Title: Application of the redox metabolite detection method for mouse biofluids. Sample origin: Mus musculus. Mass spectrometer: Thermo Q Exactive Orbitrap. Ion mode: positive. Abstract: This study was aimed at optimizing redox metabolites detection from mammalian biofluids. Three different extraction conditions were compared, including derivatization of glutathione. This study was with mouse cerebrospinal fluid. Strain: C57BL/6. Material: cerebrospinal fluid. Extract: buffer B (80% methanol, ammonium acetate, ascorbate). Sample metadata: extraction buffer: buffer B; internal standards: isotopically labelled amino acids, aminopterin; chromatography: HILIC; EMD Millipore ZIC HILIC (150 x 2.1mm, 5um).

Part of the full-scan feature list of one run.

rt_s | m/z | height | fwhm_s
662 | 197.154 | 2.1e4 | 9
662 | 118.068 | 2.0e4 | 9
662 | 123.080 | 2.0e4 | 33
662 | 170.165 | 1.9e4 | 20
662 | 445.120 | 1.6e4 | 9
664 | 309.984 | 6.2e4 | 42
664 | 177.051 | 5.4e4 | 13
664 | 124.040 | 3.3e4 | 20
664 | 153.127 | 2.4e4 | 26
664 | 203.143 | 2.2e4 | 9
664 | 124.112 | 1.9e4 | 9
664 | 174.112 | 1.6e4 | 13
667 | 291.129 | 4.6e4 | 18
667 | 202.990 | 3.3e4 | 28
667 | 193.122 | 3.0e4 | 48
667 | 111.117 | 2.4e4 | 13
667 | 126.055 | 2.3e4 | 37
667 | 181.122 | 1.9e4 | 9
667 | 332.005 | 1.8e4 | 9
667 | 247.226 | 1.8e4 | 11
667 | 351.011 | 1.6e4 | 9
669 | 240.033 | 4.3e4 | 44
669 | 327.078 | 3.5e4 | 28
669 | 449.366 | 3.4e4 | 83
669 | 217.950 | 3.0e4 | 37
669 | 220.182 | 2.7e4 | 18
669 | 759.220 | 2.5e4 | 22
669 | 188.129 | 2.3e4 | 18
669 | 185.154 | 2.2e4 | 13
669 | 309.227 | 2.1e4 | 20
669 | 111.055 | 2.0e4 | 15
671 | 308.950 | 7.1e4 | 26
671 | 203.223 | 5.5e4 | 37
671 | 292.973 | 4.8e4 | 26
671 | 305.098 | 4.0e4 | 11
671 | 117.102 | 2.8e4 | 20
671 | 464.143 | 2.6e4 | 37
671 | 296.956 | 2.2e4 | 11
671 | 74.060 | 2.0e4 | 33
671 | 137.984 | 1.9e4 | 11
671 | 364.342 | 1.8e4 | 9
671 | 152.071 | 1.7e4 | 11
673 | 758.219 | 3.1e4 | 57
673 | 223.064 | 2.3e4 | 20
675 | 98.984 | 3.6e4 | 9
675 | 327.252 | 2.8e4 | 28
675 | 229.235 | 2.8e4 | 39
675 | 72.081 | 2.7e4 | 9
675 | 131.086 | 2.3e4 | 13
675 | 127.112 | 2.3e4 | 11
675 | 170.165 | 2.3e4 | 9
675 | 226.159 | 2.2e4 | 11
675 | 87.092 | 2.1e4 | 9
677 | 203.007 | 3.8e4 | 50
677 | 205.155 | 3.2e4 | 13
677 | 394.352 | 3.1e4 | 22
677 | 198.001 | 2.9e4 | 37
677 | 421.321 | 2.9e4 | 77
677 | 336.310 | 2.7e4 | 22
677 | 226.936 | 2.7e4 | 26
677 | 168.138 | 2.6e4 | 13
677 | 190.050 | 2.4e4 | 20
677 | 278.269 | 2.3e4 | 44
677 | 79.021 | 2.1e4 | 11
677 | 364.136 | 2.1e4 | 9
677 | 106.086 | 2.0e4 | 11
677 | 104.103 | 1.9e4 | 9
677 | 142.086 | 1.5e4 | 13
680 | 120.044 | 2.5e4 | 18
680 | 612.181 | 2.3e4 | 53
680 | 197.154 | 2.1e4 | 22
682 | 142.948 | 8.1e4 | 48
682 | 74.098 | 7.9e4 | 15
682 | 260.196 | 5.8e4 | 22
682 | 493.349 | 3.7e4 | 31
682 | 130.933 | 2.9e4 | 20
682 | 417.040 | 2.4e4 | 13
682 | 160.120 | 2.4e4 | 24
682 | 277.179 | 2.2e4 | 13
682 | 115.075 | 2.2e4 | 33
682 | 297.058 | 2.1e4 | 26
682 | 116.002 | 2.0e4 | 18
684 | 197.008 | 3.5e4 | 33
684 | 166.064 | 3.5e4 | 59
684 | 101.060 | 3.0e4 | 68
684 | 521.381 | 3.0e4 | 37
684 | 252.123 | 2.6e4 | 9
684 | 557.246 | 2.6e4 | 42
684 | 183.102 | 2.5e4 | 50
684 | 220.920 | 2.4e4 | 18
684 | 153.127 | 2.3e4 | 20
684 | 138.055 | 2.3e4 | 24
684 | 196.105 | 1.8e4 | 15
686 | 164.930 | 6.8e4 | 37
686 | 234.917 | 4.0e4 | 31
686 | 208.191 | 3.8e4 | 210
686 | 206.067 | 3.1e4 | 20
686 | 220.182 | 3.0e4 | 13
686 | 588.446 | 2.5e4 | 13
686 | 158.118 | 2.3e4 | 37
686 | 189.148 | 2.0e4 | 11
686 | 126.091 | 1.8e4 | 9
688 | 149.056 | 4.3e4 | 26
688 | 168.946 | 3.9e4 | 35
688 | 535.265 | 3.1e4 | 44
688 | 195.974 | 2.5e4 | 28
688 | 244.933 | 2.5e4 | 15
688 | 142.939 | 2.4e4 | 9
688 | 185.154 | 2.2e4 | 13
688 | 194.154 | 2.0e4 | 9
688 | 400.254 | 1.9e4 | 18
688 | 124.112 | 1.8e4 | 9
688 | 79.021 | 1.6e4 | 13
691 | 351.066 | 3.8e4 | 11
691 | 316.188 | 3.2e4 | 15
691 | 369.428 | 2.9e4 | 26
691 | 218.984 | 2.7e4 | 20
691 | 268.893 | 2.7e4 | 24
691 | 137.984 | 2.6e4 | 15
691 | 460.269 | 2.5e4 | 46
691 | 220.925 | 2.4e4 | 39
691 | 140.959 | 2.1e4 | 24
691 | 280.162 | 1.8e4 | 9
691 | 236.113 | 1.8e4 | 13
691 | 340.393 | 1.7e4 | 11
691 | 170.165 | 1.6e4 | 9
693 | 98.984 | 3.5e4 | 18
693 | 493.408 | 2.2e4 | 15
693 | 230.175 | 2.1e4 | 11
693 | 225.196 | 2.0e4 | 15
693 | 146.165 | 1.9e4 | 15
693 | 117.139 | 1.9e4 | 13
693 | 518.432 | 1.8e4 | 18
695 | 759.220 | 2.1e4 | 11
695 | 116.107 | 1.9e4 | 26
695 | 111.117 | 1.9e4 | 28
695 | 113.071 | 1.8e4 | 11
695 | 120.089 | 1.7e4 | 11
695 | 382.035 | 1.6e4 | 9
697 | 232.984 | 6.2e4 | 18
697 | 215.973 | 5.5e4 | 15
697 | 230.140 | 3.1e4 | 50
697 | 120.044 | 3.0e4 | 11
697 | 468.389 | 2.8e4 | 31
697 | 102.091 | 2.7e4 | 20
697 | 172.922 | 2.5e4 | 13
697 | 74.060 | 2.4e4 | 13
697 | 238.180 | 2.1e4 | 9
697 | 126.091 | 1.7e4 | 9
699 | 265.111 | 6.8e4 | 35
699 | 230.916 | 4.7e4 | 15
699 | 195.025 | 4.6e4 | 13
699 | 214.939 | 4.5e4 | 15
699 | 190.924 | 4.5e4 | 15
699 | 134.966 | 3.2e4 | 13
699 | 358.980 | 2.5e4 | 28
699 | 512.415 | 2.3e4 | 9
699 | 364.136 | 2.3e4 | 26
699 | 296.887 | 2.2e4 | 9
699 | 180.044 | 2.0e4 | 18
699 | 185.117 | 1.9e4 | 15
699 | 240.096 | 1.7e4 | 13
699 | 314.146 | 1.6e4 | 9
702 | 196.941 | 4.3e4 | 15
702 | 98.984 | 4.2e4 | 92
702 | 231.950 | 3.8e4 | 15
702 | 191.958 | 3.3e4 | 15
702 | 580.322 | 3.2e4 | 31
702 | 211.003 | 3.1e4 | 13
702 | 305.268 | 3.0e4 | 42
702 | 708.487 | 3.0e4 | 15
702 | 297.058 | 2.9e4 | 9
702 | 106.086 | 2.6e4 | 18
702 | 111.055 | 2.6e4 | 11
702 | 222.112 | 2.4e4 | 9
702 | 122.071 | 2.4e4 | 18
702 | 464.143 | 2.3e4 | 11
702 | 431.384 | 2.2e4 | 11
702 | 237.169 | 2.0e4 | 13
702 | 226.097 | 1.8e4 | 13
702 | 155.154 | 1.8e4 | 13
702 | 285.200 | 1.7e4 | 11
702 | 197.017 | 1.6e4 | 13
704 | 139.075 | 3.1e4 | 48
704 | 361.365 | 2.4e4 | 11
704 | 154.086 | 2.2e4 | 13
704 | 140.107 | 1.5e4 | 15
706 | 175.144 | 7.0e4 | 20
706 | 221.149 | 3.5e4 | 13
706 | 394.352 | 3.1e4 | 33
706 | 520.436 | 2.8e4 | 13
706 | 175.112 | 2.1e4 | 9
706 | 309.227 | 2.1e4 | 24
708 | 310.086 | 6.9e4 | 18
708 | 184.949 | 3.4e4 | 11
708 | 166.097 | 3.1e4 | 103
708 | 380.336 | 2.8e4 | 28
708 | 336.310 | 2.3e4 | 26
708 | 132.102 | 2.3e4 | 18
708 | 612.182 | 2.2e4 | 15
